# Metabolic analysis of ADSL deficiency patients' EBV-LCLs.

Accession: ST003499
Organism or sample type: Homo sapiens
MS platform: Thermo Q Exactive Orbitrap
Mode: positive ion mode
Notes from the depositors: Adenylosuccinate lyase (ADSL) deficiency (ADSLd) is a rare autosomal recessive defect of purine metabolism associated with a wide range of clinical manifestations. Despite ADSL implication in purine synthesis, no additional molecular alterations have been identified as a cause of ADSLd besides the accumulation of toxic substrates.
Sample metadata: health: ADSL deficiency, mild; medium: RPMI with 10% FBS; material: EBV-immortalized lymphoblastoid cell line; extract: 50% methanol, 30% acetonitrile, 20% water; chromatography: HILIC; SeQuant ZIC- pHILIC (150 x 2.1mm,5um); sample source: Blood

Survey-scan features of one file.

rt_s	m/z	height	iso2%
445	132.066	2.3e5	-
445	198.185	1.7e5	-
445	232.118	1.6e5	-
445	186.124	1.4e5	-
445	174.992	1.3e5	-
445	221.138	1.3e5	-
445	163.123	1.1e5	-
445	337.176	1.0e5	-
445	208.119	9.9e4	-
445	168.069	9.8e4	-
445	288.253	9.2e4	-
445	178.107	9.1e4	-
445	214.107	9.0e4	-
445	183.078	8.9e4	-
445	168.113	8.0e4	-
447	140.011	2.5e5	-
447	167.082	1.8e5	-
447	144.066	1.6e5	-
447	168.065	1.3e5	-
447	218.110	1.1e5	-
447	155.118	9.8e4	-
447	170.129	8.8e4	-
448	162.133	8.1e5	-
448	162.089	3.5e5	-
448	162.144	1.2e5	-
449	162.055	4.8e5	-
449	162.101	3.9e5	-
449	114.066	1.6e5	-
449	364.342	1.5e5	-
449	360.047	1.4e5	-
450	151.033	1.5e5	-
452	99.055	3.5e5	-
452	235.154	1.2e5	-
453	95.060	6.7e5	-
453	102.091	5.8e5	-
453	151.097	4.0e5	-
453	98.984	3.3e5	-
453	120.102	2.4e5	-
453	103.039	2.3e5	-
453	144.928	2.1e5	-
